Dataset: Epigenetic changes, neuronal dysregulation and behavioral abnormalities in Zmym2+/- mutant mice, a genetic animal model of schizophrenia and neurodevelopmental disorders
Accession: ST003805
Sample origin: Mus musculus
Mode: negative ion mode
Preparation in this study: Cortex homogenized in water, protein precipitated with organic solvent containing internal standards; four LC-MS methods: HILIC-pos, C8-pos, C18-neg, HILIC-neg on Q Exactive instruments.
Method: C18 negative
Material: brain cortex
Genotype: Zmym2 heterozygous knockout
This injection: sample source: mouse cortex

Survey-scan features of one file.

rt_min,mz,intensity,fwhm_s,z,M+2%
14.56,91.030,3.5e5,1,-,-
14.56,163.062,3.4e5,1,-,-
14.56,134.036,3.2e5,3,-,-
14.56,149.988,3.1e5,9,-,-
14.57,132.057,5.1e5,2,-,-
14.57,120.057,4.9e5,1,-,-
14.58,131.036,1.1e6,3,1,8
14.58,804.575,9.6e5,6,1,14
14.58,130.041,8.7e5,3,1,8
14.58,157.052,5.7e5,3,-,-
14.58,121.052,5.0e5,3,-,-
14.58,172.063,4.0e5,3,-,-
14.58,171.067,3.7e5,3,1,-
14.58,186.078,3.1e5,3,-,-
14.58,776.544,3.1e5,6,1,-
14.59,146.011,6.2e5,19,-,-
14.59,110.007,7.2e5,20,-,-
14.62,89.024,8.6e5,13,-,-
14.63,107.036,2.0e6,1,-,-
14.63,96.960,1.5e6,4,-,-
14.63,145.052,1.0e6,1,-,-
14.63,131.036,9.7e5,1,-,-
14.63,130.041,6.5e5,1,-,-
14.63,132.057,4.3e5,1,-,-
14.63,90.009,4.1e5,1,-,-
14.63,157.052,3.6e5,1,-,-
14.63,120.057,3.6e5,1,-,-
14.63,121.052,3.3e5,2,-,-
14.63,118.041,3.2e5,1,-,-
14.63,172.063,3.1e5,1,-,-
14.63,109.040,6.0e5,1,-,-
14.63,133.052,5.7e5,1,-,-
14.63,92.025,4.7e5,1,-,-
14.63,149.988,4.5e5,9,-,-
14.64,150.991,6.0e5,20,-,-
14.64,146.966,2.0e6,6,-,-
14.64,96.960,1.5e6,8,-,-
14.64,118.927,1.0e6,4,-,-
14.64,112.986,9.4e5,12,-,-
14.64,146.011,7.4e5,3,-,-
14.64,127.001,7.1e5,8,-,-
14.64,283.264,3.7e5,21,-,-
14.64,99.926,3.3e5,11,-,-
14.67,134.895,2.7e6,2,-,-
14.67,347.220,1.0e6,3,1,-
14.67,364.210,4.6e5,2,1,-
14.68,361.235,5.9e5,2,1,-
14.68,253.217,4.4e5,3,1,-
14.68,121.029,3.8e5,25,-,-
14.68,149.989,3.4e5,5,-,-
14.68,241.217,1.6e6,3,1,-
14.68,118.927,1.0e6,2,-,-
14.68,330.251,8.2e5,3,-,-
14.68,146.011,8.1e5,2,-,-
14.69,145.052,6.9e5,1,-,-
14.69,131.036,5.4e5,1,-,-
14.69,133.052,5.0e5,1,-,-
14.69,109.041,4.3e5,1,-,-
14.69,92.025,3.9e5,2,-,-
14.71,134.894,2.5e6,2,-,-
14.71,107.036,1.0e6,1,-,-
14.72,106.005,2.2e6,3,-,-
14.72,133.052,5.0e5,1,-,-
14.72,157.052,4.4e5,1,-,-
14.72,116.924,3.7e5,10,-,-
14.72,83.025,1.1e6,1,-,-
14.72,146.011,8.0e5,3,-,-
14.72,107.044,7.2e5,1,-,-
14.72,109.040,4.8e5,1,-,-
14.72,92.025,4.3e5,1,-,-
14.72,118.041,3.1e5,1,-,-
14.73,118.927,1.1e6,4,-,-
14.75,158.939,1.3e6,11,-,-
14.75,146.011,8.3e5,2,-,-
14.75,129.976,3.4e5,25,-,-
14.75,145.052,1.1e6,2,1,-
14.75,133.052,7.8e5,1,-,-
14.75,92.025,6.9e5,1,-,-
14.75,90.009,4.1e5,1,-,-
14.75,91.030,4.0e5,2,-,-
14.75,118.041,3.5e5,4,-,-
14.76,106.005,3.0e6,4,-,-
14.76,132.057,4.5e5,4,-,-
14.76,110.036,3.2e5,3,-,-
14.77,131.036,1.0e6,3,1,7
14.77,172.063,4.0e5,3,-,-
14.77,107.036,2.1e6,2,-,-
14.77,83.025,2.1e6,2,-,-
14.77,130.041,8.1e5,3,-,-
14.77,120.057,5.6e5,3,-,-
14.77,121.052,5.4e5,3,-,-
14.77,171.067,3.4e5,4,-,-
14.78,146.966,2.3e6,4,-,-
14.78,158.939,1.6e6,2,1,-
14.78,118.927,1.3e6,4,-,-
14.78,115.921,9.4e5,9,-,-
14.78,141.017,8.7e5,16,1,-
14.78,89.024,8.7e5,15,-,-
14.78,150.991,7.8e5,8,-,-
14.78,255.233,5.2e5,18,-,-
